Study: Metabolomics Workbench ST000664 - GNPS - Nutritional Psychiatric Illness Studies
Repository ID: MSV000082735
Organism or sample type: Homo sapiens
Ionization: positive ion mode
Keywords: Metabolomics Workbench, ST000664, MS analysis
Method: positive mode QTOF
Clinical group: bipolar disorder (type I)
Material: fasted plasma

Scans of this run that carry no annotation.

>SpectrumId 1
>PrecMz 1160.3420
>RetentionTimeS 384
      peak_mz Rel. Int. (%)
     184.0728            10
     721.4717             6
     758.5634            73
     759.5681            11
     780.5453           100
     781.5519            11
     782.5599            35
     783.5692             8
     804.5466            55
     805.5551             5
    1160.3285            37

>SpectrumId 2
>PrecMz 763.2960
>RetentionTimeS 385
      peak_mz Rel. Int. (%)
     184.0733           100
     185.0761            46
     186.0776            62
     187.0818            20
     188.0807             6
     622.4885            16
     720.4659             9
     758.5718             5
     761.1328             5

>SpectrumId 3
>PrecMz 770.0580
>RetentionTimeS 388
      peak_mz Rel. Int. (%)
     184.0728            57
     575.4987             4
     580.5351            36
     581.5335            10
     597.4807            15
     598.4832             9
     628.5268             4
     721.4727            17
     722.4784            13
     758.5613           100
     759.5638            93
     760.5616             5
     770.0540            20

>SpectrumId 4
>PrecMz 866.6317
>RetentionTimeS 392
      peak_mz Rel. Int. (%)
     184.0740            12
     808.5809           100
     866.6281            17

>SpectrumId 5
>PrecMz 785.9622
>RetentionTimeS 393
      peak_mz Rel. Int. (%)
     125.0009             8
     184.0734           100
     185.0763            35
     783.0646            11

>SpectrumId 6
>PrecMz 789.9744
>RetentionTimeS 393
      peak_mz Rel. Int. (%)
     184.0734           100
     185.0769            10
     186.0773            10
     605.5478            30
     649.5166            36
     731.6016            26
     785.5833            14
     786.5848             5

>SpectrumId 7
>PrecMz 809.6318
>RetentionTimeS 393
      peak_mz Rel. Int. (%)
     125.0007             6
     184.0734           100
     185.0766            36
     806.9823            12

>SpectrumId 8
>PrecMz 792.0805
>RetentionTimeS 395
      peak_mz Rel. Int. (%)
     184.0731           100
     651.5318            10
     758.5631            49
     759.5697             5
     782.5624            64
     783.5582             4
     784.5811            60
     785.5864             5

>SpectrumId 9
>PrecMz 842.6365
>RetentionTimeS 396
      peak_mz Rel. Int. (%)
     184.0734            13
     784.5788           100
     842.6326            13

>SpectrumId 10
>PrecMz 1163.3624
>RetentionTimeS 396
      peak_mz Rel. Int. (%)
     184.0734            12
     758.5650            47
     759.5762             6
     784.5758           100
     785.5853            10
    1163.3492             7

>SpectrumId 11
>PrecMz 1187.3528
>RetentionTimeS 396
      peak_mz Rel. Int. (%)
     184.0731            10
     758.5628            11
     759.5663             6
     766.5703            15
     772.5806            22
     782.5676            12
     784.5764           100
     785.5797            14
     786.5864             5
     797.5831             5
     806.5606            54
     807.5609             8
     808.5784            32
     809.5920             7
    1187.3453            36

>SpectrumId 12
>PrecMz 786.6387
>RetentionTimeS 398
      peak_mz Rel. Int. (%)
     125.0005             5
     184.0738           100
     185.0768            50
     186.0786            22
     784.0604            11

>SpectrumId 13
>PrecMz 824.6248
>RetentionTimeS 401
      peak_mz Rel. Int. (%)
     184.0727            15
     766.5706           100
     824.6140            24

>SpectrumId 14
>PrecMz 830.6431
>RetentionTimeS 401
      peak_mz Rel. Int. (%)
     184.0725            15
     647.4946             6
     771.4878             7
     772.5800           100

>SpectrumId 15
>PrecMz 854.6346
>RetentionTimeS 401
      peak_mz Rel. Int. (%)
     184.0724            13
     796.5808           100
     854.6306            25

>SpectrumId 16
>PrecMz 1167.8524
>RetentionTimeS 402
      peak_mz Rel. Int. (%)
     184.0732            17
     731.6063            10
     732.6082             6
     734.5605            31
     735.5719            15
     742.5714            14
     743.5784             9
     758.5622            26
     759.5698            14
     766.5743            16
     767.5743             8
     768.5843            20
     769.5866            13
     772.5884             9
     773.5737             4
     773.6014             7
     774.5801             6
     782.5622            15
     784.5783           100
     785.5808            42
     786.5862             5
     792.5753             5
     793.5741             5
     794.5759             8
     797.5834             6
     806.5656             7
     808.5706            24
     809.5904            10
     810.5628             4
     811.6008             4
     834.5920             5
    1167.8599             7

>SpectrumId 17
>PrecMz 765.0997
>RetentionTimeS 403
      peak_mz Rel. Int. (%)
      86.1015             7
     146.9824             7
     184.0740            79
     185.0779            20
     186.0742             6
     253.2523             6
     343.2061            11
     478.3253             5
     559.5004            15
     575.4991             7
     579.5285           100
     579.5714             6
     580.5325            60
     580.5558            20
     611.5021             6
     623.4891            10
     623.5331            10
     624.4934            12
     624.5084            21
     705.4786            80
     706.4800            59
     719.4172             4
     720.4320             4
     734.5471             7
     734.5737            11
     735.5544            30
     735.5764            21
     742.5630             8
     742.6207             4
     743.5382             6
     744.5763            35
     746.4967             6
     756.5487            19
     756.5755            18
     757.5261             4
     757.5494            50

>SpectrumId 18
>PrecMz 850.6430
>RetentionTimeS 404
      peak_mz Rel. Int. (%)
     184.0732            12
     792.5850           100
     850.6369            16

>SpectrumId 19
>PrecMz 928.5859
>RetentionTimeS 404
      peak_mz Rel. Int. (%)
     184.0733            11
     734.5652           100
     928.5931            24

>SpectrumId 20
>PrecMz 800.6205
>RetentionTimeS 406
      peak_mz Rel. Int. (%)
     184.0734            51
     185.0764             8
     186.0789             4
     742.5697           100
     760.5810             4
     773.5867             4

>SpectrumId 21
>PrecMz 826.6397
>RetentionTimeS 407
      peak_mz Rel. Int. (%)
     184.0731            15
     768.5856           100
     826.6367            18

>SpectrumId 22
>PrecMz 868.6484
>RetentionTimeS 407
      peak_mz Rel. Int. (%)
     184.0730            11
     810.5959           100
     868.6464            16

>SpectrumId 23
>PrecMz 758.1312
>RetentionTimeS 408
      peak_mz Rel. Int. (%)
     184.0736           100

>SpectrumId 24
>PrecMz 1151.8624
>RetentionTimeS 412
      peak_mz Rel. Int. (%)
     184.0737            14
     723.4919             5
     760.5840           100
     761.5875            49
     762.5936             6
     763.6006             4
     782.5634            86
     783.5656            36
     784.5803             8
    1151.8579            45

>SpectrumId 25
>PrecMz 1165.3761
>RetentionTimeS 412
      peak_mz Rel. Int. (%)
     184.0743             9
     760.5807           100
     761.5884            13
     782.5569             5
     783.5643             5
     810.5941            47
    1165.3643             7

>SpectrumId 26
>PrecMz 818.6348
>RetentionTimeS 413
      peak_mz Rel. Int. (%)
     184.0737            21
     760.5811           100
     810.5944            17

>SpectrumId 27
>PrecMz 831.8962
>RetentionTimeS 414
      peak_mz Rel. Int. (%)
     184.0730            50
     185.0756             4
     649.5137             7
     773.5043             6
     810.5943           100
     811.5975            99
     812.5989            13

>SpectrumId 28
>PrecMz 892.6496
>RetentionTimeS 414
      peak_mz Rel. Int. (%)
     184.0730            11
     834.5936           100
     892.6434            17

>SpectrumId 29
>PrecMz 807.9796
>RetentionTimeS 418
      peak_mz Rel. Int. (%)
     184.0732            52
     185.0761             6
     786.5969            93
     787.6002           100
     788.5990            23

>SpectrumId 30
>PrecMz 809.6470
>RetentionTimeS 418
      peak_mz Rel. Int. (%)
     184.0735           100
     625.5128             5
     626.5175            21
     649.5128             4
     749.5051             7
     750.5103            24
     786.5945            24
     787.5988             4
     791.6405             4

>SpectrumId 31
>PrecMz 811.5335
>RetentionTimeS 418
      peak_mz Rel. Int. (%)
     125.0005             8
     184.0732           100
     185.0762            39
     808.9919            15

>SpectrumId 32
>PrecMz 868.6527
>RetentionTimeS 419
      peak_mz Rel. Int. (%)
     184.0735            11
     810.5965           100
     868.6480            15

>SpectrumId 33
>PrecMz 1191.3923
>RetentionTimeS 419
      peak_mz Rel. Int. (%)
     184.0733             7
     786.5965           100
     787.5983            13
     808.5798             8
     809.5809             8
     810.5930            51
     811.5986             6

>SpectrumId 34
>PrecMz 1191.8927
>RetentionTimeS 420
      peak_mz Rel. Int. (%)
     184.0733             9
     786.5980           100
     787.5985            50
     788.6059             4
     809.5840             5
     810.5969            53
     811.5994            28

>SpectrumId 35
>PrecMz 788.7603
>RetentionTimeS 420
      peak_mz Rel. Int. (%)
     125.0001             7
     184.0728           100
     185.0759            58
     186.0777            30
     786.0681            15

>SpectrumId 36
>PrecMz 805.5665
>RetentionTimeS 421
      peak_mz Rel. Int. (%)
     184.0734            10
     185.0790             1
     447.2802             1
     502.3277            14
     503.3321             2
     504.3201             2
     506.3581             9
     507.3739             1
     523.3224             1
     603.5212             3
     603.5458             2
     663.4047             1
     663.4349             4
     663.9447             1
     664.2613             3
     665.4443             1
     746.4800             1
     746.5104             1
     765.4766             3
     782.5427             2
     782.5706             5
     782.6216             1
     783.5667             3
     783.6034             2
     784.5718             1
     784.6149             1
     786.5901            10
     787.5868             2
     787.6508             1
     788.5700             1
     788.6132             2
     789.5947             2
     802.9541             1
     803.0441             1
     805.5690           100

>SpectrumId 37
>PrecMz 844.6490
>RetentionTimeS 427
      peak_mz Rel. Int. (%)
     184.0739            12
     786.5952           100
     844.6472            13

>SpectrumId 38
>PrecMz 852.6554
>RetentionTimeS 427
      peak_mz Rel. Int. (%)
     184.0738            13
     794.6020           100
     852.6506            23

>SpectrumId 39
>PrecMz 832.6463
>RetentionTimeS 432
      peak_mz Rel. Int. (%)
     184.0736            23
     649.5110            20
     773.5045            21
     774.5970           100
     810.6016             6
     811.6061             6
     812.6107            18

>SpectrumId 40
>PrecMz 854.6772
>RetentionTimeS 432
      peak_mz Rel. Int. (%)
     184.0733            12
     796.6129           100
